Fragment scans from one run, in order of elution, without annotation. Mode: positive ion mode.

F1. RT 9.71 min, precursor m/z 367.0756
mz: [114.038, 119.048, 120.079, 121.047, 121.071, 128.058, 139.052, 143.083, 145.087, 146.055, 153.102, 157.072, 157.095, 160.070, 165.058, 168.078, 174.088, 178.068, 195.032, 208.958, 213.083, 220.962, 221.160, 222.108, 223.079, 223.117, 238.106, 263.086, 263.153, 263.169, 264.018, 265.126, 277.104, 296.048, 305.119, 305.151]
relInt: [54, 37, 56, 40, 48, 73, 47, 38, 54, 43, 41, 71, 40, 54, 46, 79, 100, 42, 60, 36, 85, 42, 37, 50, 43, 60, 40, 39, 45, 37, 40, 38, 49, 51, 36, 42]

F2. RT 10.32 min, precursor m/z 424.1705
mz: [100.109, 111.099, 118.062, 120.079, 125.024, 138.090, 139.019, 139.079, 154.086, 159.092, 165.095, 172.032, 172.104, 175.016, 176.026, 176.085, 181.069, 184.073, 185.127, 191.088, 193.959, 210.084, 215.140, 217.165, 221.078, 223.101, 231.968, 236.054, 269.071, 290.063, 301.075, 320.108, 378.289, 386.155, 407.072, 424.166]
relInt: [66, 100, 93, 60, 64, 83, 62, 69, 65, 49, 53, 61, 70, 100, 49, 57, 96, 88, 57, 82, 58, 66, 59, 86, 77, 54, 48, 71, 57, 75, 81, 60, 62, 87, 53, 68]

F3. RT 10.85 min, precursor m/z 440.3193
mz: [102.951, 115.074, 118.062, 142.062, 144.891, 191.035, 192.093, 197.005, 197.038, 199.020, 200.122, 209.069, 221.964, 227.018, 245.031, 247.087, 250.073, 269.081, 273.035, 275.082, 284.047, 288.015, 291.073, 298.008, 299.060, 301.032, 303.047, 316.019, 321.003, 331.014, 333.011, 333.029, 335.020, 336.027, 351.050, 380.019]
relInt: [100, 8, 6, 7, 6, 6, 6, 6, 6, 11, 9, 7, 7, 8, 7, 11, 6, 6, 7, 8, 10, 6, 6, 8, 5, 6, 15, 6, 17, 5, 5, 9, 9, 35, 10, 5]

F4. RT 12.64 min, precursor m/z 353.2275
mz: [107.914, 109.033, 121.026, 122.095, 123.010, 137.028, 137.059, 144.042, 145.031, 153.023, 155.162, 158.057, 161.062, 167.037, 167.073, 168.012, 178.022, 181.075, 199.002, 207.061, 209.074, 221.119, 223.054, 223.110, 231.057, 235.099, 238.244, 246.086, 261.144, 264.072, 277.143, 278.996, 279.066, 283.074, 317.176, 335.181]
relInt: [22, 23, 30, 49, 26, 24, 25, 37, 35, 25, 31, 30, 22, 45, 41, 38, 43, 51, 21, 33, 34, 24, 22, 23, 21, 25, 23, 42, 22, 90, 27, 22, 23, 32, 100, 35]

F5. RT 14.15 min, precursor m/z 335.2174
mz: [105.031, 105.070, 109.021, 112.071, 114.917, 119.079, 128.113, 132.074, 133.044, 135.091, 139.044, 144.092, 148.071, 156.078, 156.104, 161.095, 165.101, 168.080, 170.001, 177.099, 181.074, 185.037, 192.132, 202.094, 202.124, 209.019, 209.059, 214.063, 217.240, 222.118, 235.117, 236.129, 259.113, 261.042, 262.995, 332.025]
relInt: [32, 100, 19, 73, 43, 41, 21, 80, 75, 43, 49, 59, 33, 83, 15, 61, 89, 41, 45, 52, 60, 42, 19, 85, 14, 66, 40, 66, 14, 27, 100, 26, 72, 74, 18, 55]

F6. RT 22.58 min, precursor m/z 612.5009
mz: [103.050, 111.113, 120.078, 121.100, 123.111, 133.085, 155.174, 165.126, 167.140, 175.097, 177.113, 187.032, 187.068, 193.103, 195.119, 221.218, 223.068, 225.086, 234.090, 237.083, 238.082, 267.137, 267.205, 280.118, 284.264, 302.140, 311.312, 319.257, 332.014, 333.070, 351.133, 407.281, 447.323, 508.344, 548.390, 559.445]
relInt: [4, 9, 11, 6, 5, 100, 11, 4, 4, 5, 22, 4, 5, 8, 4, 6, 5, 6, 7, 7, 5, 4, 4, 4, 4, 5, 4, 7, 4, 7, 4, 6, 6, 4, 4, 4]

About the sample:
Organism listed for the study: Environmental
Instrument: Agilent 6545 LC/Q-TOF
Medium: GAM medium
Project: Drug metabolism by the human gut microbiome
